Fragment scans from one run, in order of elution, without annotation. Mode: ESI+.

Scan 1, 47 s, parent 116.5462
-----
	87.0304,25
	99.0776,8
	105.0380,74
	114.0438,100
	115.0056,20
-----

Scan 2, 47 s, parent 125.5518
-----
	84.9579,100
	87.0303,28
	88.9518,58
	92.0182,42
	96.0308,26
	99.0137,31
	100.9916,28
	105.0409,62
	106.9911,34
	114.0472,22
	114.9884,20
	115.0084,56
	117.0172,12
	117.0371,67
-----

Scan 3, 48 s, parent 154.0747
-----
	87.0291,1
	96.0337,3
	105.0379,11
	114.0431,10
	115.0068,3
	125.0551,4
	133.0179,3
	134.0602,6
	134.9870,1
	144.0267,1
	151.0272,4
	154.0750,100
-----

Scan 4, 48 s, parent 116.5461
-----
	87.0252,9
	96.0309,10
	96.9987,9
	105.0384,65
	114.0451,100
-----

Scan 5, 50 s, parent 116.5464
-----
	87.0315,2
	96.0336,35
	105.0374,100
	105.1020,13
	106.9549,5
	114.0435,68
	115.0066,19
-----

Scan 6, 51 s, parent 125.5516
-----
	88.9559,19
	99.0036,18
	105.0414,29
	108.9849,20
	113.0419,25
	114.0441,100
	116.9821,14
	117.0142,27
	117.0452,20
-----

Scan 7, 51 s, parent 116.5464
-----
	87.0305,14
	96.0308,9
	96.9994,5
	99.0781,3
	105.0383,42
	114.0434,100
	115.0056,11
-----

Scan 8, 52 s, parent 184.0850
-----
	84.9594,4
	104.0290,9
	117.0379,18
	123.1183,4
	125.0564,4
	126.0442,83
	133.0388,6
	135.0496,6
	141.9585,4
	154.0759,24
	159.9635,5
	162.0692,3
	163.0288,5
	164.0089,3
	166.9891,3
	184.0841,100
-----

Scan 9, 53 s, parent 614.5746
-----
	96.0343,9
	154.0753,82
	207.0502,7
	211.0734,7
	248.9144,8
	292.9285,9
	307.1435,21
	307.2005,9
	317.9761,8
	400.2531,9
	405.4004,8
	435.4108,11
	481.1421,8
	483.3362,8
	501.0201,8
	501.0592,7
	547.5301,100
	548.0433,25
	551.4465,9
	556.5297,26
	557.0388,9
	568.0380,17
-----

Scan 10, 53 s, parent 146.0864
-----
	96.0335,15
	108.0596,14
	117.0651,24
	126.0421,27
	126.0699,29
	129.0612,8
	134.0377,11
	135.0468,18
	146.0874,100
-----

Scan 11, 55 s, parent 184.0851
-----
	104.0317,4
	117.0388,22
	118.9992,6
	125.9083,4
	126.0429,100
	131.9980,3
	135.0498,23
	136.0501,5
	145.0787,4
	154.0753,13
	155.0682,8
	159.9512,3
	162.0739,4
	163.0231,2
	165.0696,4
	166.9904,4
	177.9819,2
	184.0867,73
-----

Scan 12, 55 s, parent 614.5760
-----
	133.0160,19
	137.0605,9
	154.0745,100
	157.0845,13
	192.0590,8
	209.0758,10
	233.0237,8
	252.0788,8
	263.8885,9
	301.8948,9
	307.1450,21
	396.3908,9
	418.9704,9
	455.5037,10
	479.4777,9
	480.4965,9
	547.5290,97
	548.0329,32
	548.5251,14
	552.2900,11
	556.5298,14
	557.0328,11
-----

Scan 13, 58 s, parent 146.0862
-----
	99.0124,13
	99.0321,15
	106.0529,7
	114.0397,15
	117.0634,21
	128.0178,17
	134.9777,15
	135.0466,26
	146.0867,100
-----

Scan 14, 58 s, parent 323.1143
-----
	91.9465,6
	102.0700,6
	112.9720,6
	130.9829,9
	148.9917,7
	165.0021,8
	187.0619,8
	189.0238,7
	189.0479,8
	191.0247,7
	192.0601,6
	195.0560,8
	205.0141,13
	206.0261,9
	206.8843,12
	207.0317,35
	209.0663,10
	243.0462,7
	277.0971,11
	277.9355,7
	280.1530,7
	323.1129,100
-----

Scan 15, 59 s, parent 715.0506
-----
	314.8535,11
	332.8631,11
	350.8754,10
	374.8191,9
	392.8298,23
	394.8420,6
	410.8385,8
	428.8575,32
	429.8491,7
	430.8548,6
	446.8617,56
	447.8646,8
	449.9462,5
	464.8751,25
	466.9623,14
	467.9560,10
	484.9680,25
	486.9577,6
	562.9475,9
	580.9579,100
	581.9557,28
	582.9512,13
-----

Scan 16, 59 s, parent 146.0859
-----
	99.0439,8
	101.0774,9
	115.0225,6
	115.9764,13
	117.0665,14
	118.0635,17
	124.0162,6
	126.0694,12
	129.0531,22
	133.9783,15
	135.0508,33
	136.0479,4
	137.0566,11
	139.0596,9
	146.0892,100
-----

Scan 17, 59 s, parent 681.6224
-----
	154.0748,100
	155.0753,3
	169.0371,3
	173.0487,4
	189.0387,2
	191.0590,10
	209.0687,6
	229.9210,3
	307.1433,23
	308.1475,7
	321.9235,4
	453.9493,3
	544.9501,3
	547.5303,62
	548.0338,16
	548.5287,6
	556.5340,18
	557.0513,4
	568.0365,4
	614.5775,9
	615.5817,3
	677.9836,4
-----

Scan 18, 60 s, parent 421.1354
-----
	157.0826,46
	157.1392,6
	158.0892,12
	191.0607,13
	193.0538,9
	195.0041,6
	211.0650,17
	213.0045,6
	229.0753,8
	241.0354,100
	242.0347,9
	259.0475,39
	287.0397,93
	287.0931,12
	288.0477,14
	289.0999,9
	303.0650,5
	305.0551,81
	307.1446,10
	323.1096,6
	352.9723,6
	421.1373,31
-----

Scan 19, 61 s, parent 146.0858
-----
	99.0311,41
	126.0413,47
	135.0503,100
	146.0866,89
-----

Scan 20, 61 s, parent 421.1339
-----
	157.0828,27
	173.0462,6
	211.0638,38
	237.0672,6
	241.0341,55
	242.0415,15
	252.0804,6
	257.0112,6
	259.0472,19
	260.0501,12
	268.0233,7
	287.0406,100
	288.0419,18
	297.0429,7
	303.0674,7
	305.0532,67
	306.0535,16
	307.1424,9
	345.8922,6
	375.1284,14
	377.1217,7
	396.1725,6
-----

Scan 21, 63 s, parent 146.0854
-----
	115.9656,13
	117.0672,20
	117.8972,2
	125.9060,4
	131.0011,11
	133.0349,9
	133.9808,15
	146.0869,100
-----

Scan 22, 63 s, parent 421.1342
-----
	95.0839,10
	157.0840,49
	173.0460,13
	182.9926,19
	191.0575,12
	193.0553,11
	194.9730,11
	194.9946,8
	209.0716,12
	211.0751,14
	241.0370,64
	243.0441,8
	259.0496,26
	259.1824,9
	266.8576,9
	277.0367,8
	287.0417,100
	300.9880,9
	301.9870,9
	305.0518,52
	323.0758,7
	414.3487,10
-----

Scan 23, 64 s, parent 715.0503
-----
	314.8542,24
	332.8642,15
	368.1484,9
	368.8786,8
	374.8045,9
	388.9808,14
	392.8326,18
	393.8291,11
	410.8408,35
	428.8492,25
	446.8642,38
	447.8593,10
	448.8628,10
	464.8695,35
	466.9586,17
	480.9472,8
	482.8827,8
	484.9684,16
	580.9602,100
	581.9656,44
	582.9562,13
	583.9714,14
-----

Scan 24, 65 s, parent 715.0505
-----
	314.8584,7
	332.8684,10
	356.7827,7
	368.8795,15
	374.8189,8
	392.8302,27
	410.8465,15
	412.8351,9
	428.8559,27
	430.8435,12
	430.9348,9
	446.8649,18
	464.8629,9
	466.9582,24
	484.9748,22
	562.9578,10
	580.9596,100
	581.9570,16
	582.9526,21
	609.3912,8
	655.7689,7
	657.8542,9
-----

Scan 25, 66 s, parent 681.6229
-----
	154.0754,100
	157.0882,7
	173.0440,9
	191.0677,9
	209.0823,9
	221.1186,8
	307.1412,61
	307.8817,12
	390.3472,10
	407.8718,10
	413.9285,7
	446.4624,8
	455.8580,8
	468.0831,10
	526.9108,9
	547.5289,45
	548.0076,14
	548.1451,16
	551.6758,8
	556.5305,13
	565.9595,9
	614.5566,13
-----

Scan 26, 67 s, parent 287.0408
-----
	105.0377,19
	130.0483,15
	146.9941,10
	154.0769,100
	157.0836,75
	190.0381,12
	205.0731,10
	208.0418,19
	215.0481,11
	233.0413,11
	236.9872,9
	241.0402,64
	242.0071,13
	252.0513,9
	259.0478,28
	265.0904,12
	268.9358,19
	269.0294,10
	269.1502,8
	275.0481,9
	278.9273,15
	287.0418,30
-----

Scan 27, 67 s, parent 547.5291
-----
	157.0815,34
	207.0513,20
	322.9056,19
	334.3445,24
	337.0493,26
	338.9045,21
	348.8281,27
	363.1090,21
	364.9735,23
	370.9849,22
	372.1337,25
	387.8384,28
	390.8715,23
	396.8615,19
	414.8781,19
	415.2687,26
	449.8391,30
	458.8357,18
	459.9230,18
	498.8742,27
	499.1608,20
	547.5294,100
-----

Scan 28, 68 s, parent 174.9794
-----
	114.0449,34
	115.0060,17
	117.9683,14
	126.0129,18
	134.0602,3
	134.9805,15
	138.9628,22
	154.0758,100
	154.1626,4
	156.9607,45
	158.0060,13
	160.0671,4
-----

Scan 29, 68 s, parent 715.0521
-----
	314.8568,18
	332.8694,11
	350.8715,20
	352.8773,14
	368.8896,17
	375.8770,12
	392.8260,17
	394.8252,22
	410.8472,10
	428.8532,46
	446.8634,39
	447.8677,21
	464.8720,41
	466.9597,43
	484.9699,23
	532.7960,12
	533.7564,11
	549.3912,11
	564.7822,11
	580.9617,100
	581.9612,48
	582.9411,12
-----

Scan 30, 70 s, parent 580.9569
-----
	314.8478,28
	332.8670,30
	350.8783,63
	354.3373,29
	368.8906,38
	370.8789,29
	374.8261,39
	390.9754,32
	392.8253,35
	406.9971,34
	410.8497,32
	418.9421,27
	428.8498,100
	430.8521,63
	446.8673,71
	457.8571,27
	464.8770,68
	482.8781,32
	483.8534,31
	484.9660,60
	488.4258,27
	562.9355,39
-----

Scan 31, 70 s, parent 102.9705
-----
	79.0194,17
	84.9598,100
	85.9639,12
	88.0247,28
	97.0289,45
	102.9724,42
-----

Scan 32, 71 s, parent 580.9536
-----
	323.8492,33
	332.8680,36
	335.8182,29
	368.8818,42
	374.8177,38
	376.8471,34
	392.8437,30
	406.9926,47
	410.8366,50
	420.0074,33
	428.8534,67
	437.3171,27
	446.8633,100
	448.8717,45
	464.8813,48
	465.8768,29
	466.9571,59
	476.1509,39
	484.9663,46
	548.4026,28
	562.9399,29
	580.9593,87
-----

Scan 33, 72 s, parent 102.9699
-----
	79.0288,7
	84.9607,100
	88.0377,5
	97.0286,18
	102.9705,45
-----

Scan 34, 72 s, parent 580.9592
-----
	302.9415,19
	332.8654,31
	374.8212,30
	392.8377,26
	393.8531,23
	410.8505,52
	412.8358,23
	428.8549,75
	429.8465,22
	436.8653,25
	446.8691,56
	447.8591,23
	455.9491,20
	464.8853,30
	482.8871,24
	488.2958,19
	501.9962,21
	503.5891,21
	512.1478,27
	532.9293,22
	562.9578,37
	580.9602,100
-----

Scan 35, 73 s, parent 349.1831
-----
	197.0031,21
	201.0015,20
	210.0830,14
	222.8932,15
	231.0712,15
	237.0414,19
	247.2155,17
	252.9591,16
	255.0489,100
	256.9749,25
	261.1338,14
	267.9138,14
	273.0591,36
	286.1749,14
	286.8924,15
	300.9100,14
	314.8883,18
	316.8997,15
	321.0224,15
	333.0255,91
	339.3956,20
	349.1834,28
-----

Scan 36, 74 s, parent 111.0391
-----
	79.0250,26
	88.0249,23
	90.5261,62
	99.5325,100
	99.5585,30
	108.5382,23
	109.0309,7
-----

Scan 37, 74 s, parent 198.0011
-----
	93.0237,5
	141.9549,15
	156.9751,14
	162.9507,9
	170.9622,19
	174.9862,35
	191.9915,12
	192.9790,12
	197.9996,100
-----

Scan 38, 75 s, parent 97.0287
-----
	78.9930,62
	79.1393,17
	90.5269,100
-----

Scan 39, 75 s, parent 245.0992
-----
	158.0808,10
	172.9672,11
	184.9690,7
	194.9094,2
	208.9633,11
	209.0755,10
	216.9721,7
	217.0192,9
	219.0586,7
	221.9238,17
	223.0380,7
	228.8861,10
	230.9232,5
	232.9191,9
	245.1005,100
-----

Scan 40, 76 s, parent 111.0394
-----
	88.0259,100
	89.0253,66
	99.9978,20
	100.0295,19
-----

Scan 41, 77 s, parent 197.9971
-----
	138.9677,32
	150.0339,40
	169.0552,26
	174.9760,100
	192.9986,41
	194.9912,44
-----

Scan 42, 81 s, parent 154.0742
-----
	87.0240,8
	97.9598,9
	105.0380,9
	106.9916,5
	114.0434,18
	119.0351,6
	124.9988,19
	129.9796,8
	131.9751,4
	132.0425,12
	134.0582,6
	136.1091,9
	141.0530,5
	144.0259,6
	149.9868,6
	151.0260,5
	152.0358,6
	154.0734,100
-----

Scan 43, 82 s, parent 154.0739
-----
	86.9701,9
	96.0335,8
	96.9941,4
	105.0367,18
	113.0165,8
	115.0073,5
	125.0031,12
	125.0532,8
	132.0436,18
	133.9813,8
	136.1105,4
	144.0274,21
	151.0321,15
	154.0732,100
-----

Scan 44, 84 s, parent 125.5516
-----
	84.9638,62
	89.9583,19
	90.0201,100
	97.0063,62
	99.0084,82
	102.9671,62
	105.0383,69
	107.9504,85
	117.0358,100
-----

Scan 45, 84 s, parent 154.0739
-----
	97.0096,6
	124.9755,4
	125.0012,15
	125.0597,12
	126.0190,13
	132.0464,13
	133.9773,8
	134.0563,22
	134.9847,8
	136.1163,5
	142.9872,20
	144.0331,10
	154.0719,100
-----

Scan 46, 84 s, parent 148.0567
-----
	78.0251,37
	84.9595,57
	88.9518,37
	105.0393,63
	108.0568,29
	112.9852,27
	114.0432,60
	126.0470,65
	129.9795,24
	139.0525,100
	148.0553,31
-----

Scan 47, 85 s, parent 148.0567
-----
	84.9713,18
	96.0314,29
	102.9710,19
	126.0436,33
	128.9709,11
	130.0096,16
	133.9777,11
	134.0458,15
	138.0475,4
	138.9933,15
	139.0508,100
	142.9741,20
	143.0601,3
	148.0542,28
-----

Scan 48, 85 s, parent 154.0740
-----
	117.9353,14
	133.0199,18
	134.0383,10
	134.9869,7
	136.1084,6
	141.0477,14
	145.0171,15
	149.0120,6
	151.0247,4
	154.0740,100
-----

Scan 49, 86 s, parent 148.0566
-----
	88.9521,28
	96.0359,13
	96.9958,10
	105.0395,30
	114.0459,43
	117.0485,12
	125.0048,13
	126.0451,15
	131.0678,11
	133.0128,9
	135.0487,14
	139.0512,100
	140.0533,32
	145.0518,3
	145.9826,16
	148.0562,65
-----

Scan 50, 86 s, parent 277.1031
-----
	85.0639,4
	173.0459,3
	173.9268,3
	198.9283,3
	207.0564,4
	209.0709,3
	216.9404,11
	225.0692,3
	230.8688,4
	234.9106,3
	234.9506,27
	235.9486,4
	237.0658,11
	248.9400,8
	249.9818,3
	251.0817,6
	252.9602,11
	257.9749,9
	258.9228,4
	266.9467,7
	269.9265,5
	277.1037,100
-----

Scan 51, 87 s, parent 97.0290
-----
	79.0028,100
-----

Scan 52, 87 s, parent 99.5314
-----
	80.9925,29
	97.0293,100
	97.9915,36
-----

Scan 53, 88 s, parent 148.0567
-----
	84.9624,33
	102.9717,25
	105.0408,14
	114.0430,42
	117.0366,15
	118.9609,17
	118.9898,14
	126.0409,18
	128.0561,16
	130.0096,16
	135.0457,22
	137.0215,12
	138.9886,10
	139.0511,100
	148.0558,62
-----

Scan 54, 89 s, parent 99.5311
-----
	79.0175,45
	88.0227,95
	88.0516,8
	91.0277,81
	97.0277,100
-----

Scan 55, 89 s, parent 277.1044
-----
	114.0548,4
	191.0601,4
	192.9053,4
	194.9067,7
	198.9281,4
	200.9232,4
	200.9568,5
	205.0034,5
	207.0535,5
	216.9420,6
	233.0677,4
	234.9518,10
	237.0656,10
	249.9386,4
	257.9673,8
	258.9951,4
	259.9632,4
	261.0608,4
	268.9485,9
	269.9185,6
	273.1336,4
	277.1030,100
-----

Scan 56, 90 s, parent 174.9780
-----
	88.9526,4
	96.9968,4
	106.9901,7
	140.1864,5
	154.0546,17
	156.0558,5
	156.9734,12
	157.0021,3
	157.9989,4
	164.9618,5
	174.9816,100
-----

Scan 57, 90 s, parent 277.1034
-----
	194.9094,7
	198.9341,8
	200.9268,3
	212.9297,5
	216.9386,6
	219.0531,5
	224.9020,5
	230.9350,5
	234.9548,13
	236.9440,3
	239.9325,4
	242.9144,5
	245.0016,4
	248.9396,8
	249.0134,3
	250.9039,3
	252.8979,3
	252.9624,8
	257.9680,6
	260.9191,4
	266.9533,9
	277.1042,100
-----

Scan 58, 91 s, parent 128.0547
-----
	87.0313,12
	99.0037,15
	105.0381,12
	109.0041,16
	114.0429,100
	117.0446,12
	118.0087,16
	118.0620,17
	119.0111,5
-----

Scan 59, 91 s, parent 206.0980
-----
	137.0142,17
	139.0503,23
	143.0033,13
	144.0029,11
	148.0572,100
	149.0135,24
	157.0635,25
	162.0054,23
	186.9738,28
	187.0262,15
	187.0475,17
	188.9778,21
	201.9516,9
-----

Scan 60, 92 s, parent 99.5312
-----
	79.0179,50
	80.9873,7
	88.0228,100
	91.8751,3
	97.0034,33
	97.0261,27
-----

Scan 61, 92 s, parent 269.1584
-----
	101.0636,15
	107.0713,12
	133.0834,20
	156.0652,10
	157.0852,10
	162.8001,4
	198.9286,17
	208.1236,10
	211.9001,10
	216.9444,9
	222.8884,10
	222.9201,13
	234.9524,100
	235.1198,9
	238.1736,11
	240.1433,14
	240.9366,19
	240.9747,19
	245.0437,9
	250.9394,11
	252.9603,66
	253.2753,4
-----

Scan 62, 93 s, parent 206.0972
-----
	139.0511,100
	148.0581,53
	152.9499,6
	162.0061,6
	163.0244,14
	164.9674,12
	165.0321,10
	172.9854,8
	186.9662,16
	188.0691,14
	188.9733,14
	189.0430,16
-----

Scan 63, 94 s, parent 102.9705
-----
	84.9590,100
	88.0236,71
	97.0290,23
	102.9677,42
-----

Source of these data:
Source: Homo sapiens
Acquired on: maXis
Method: C18 reverse phase, ESI positive, maXis
Material: facial skin swab
Clinical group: healthy
Extract: ethanol-water 1:1
Dataset: Shiseido skin samples
Accession: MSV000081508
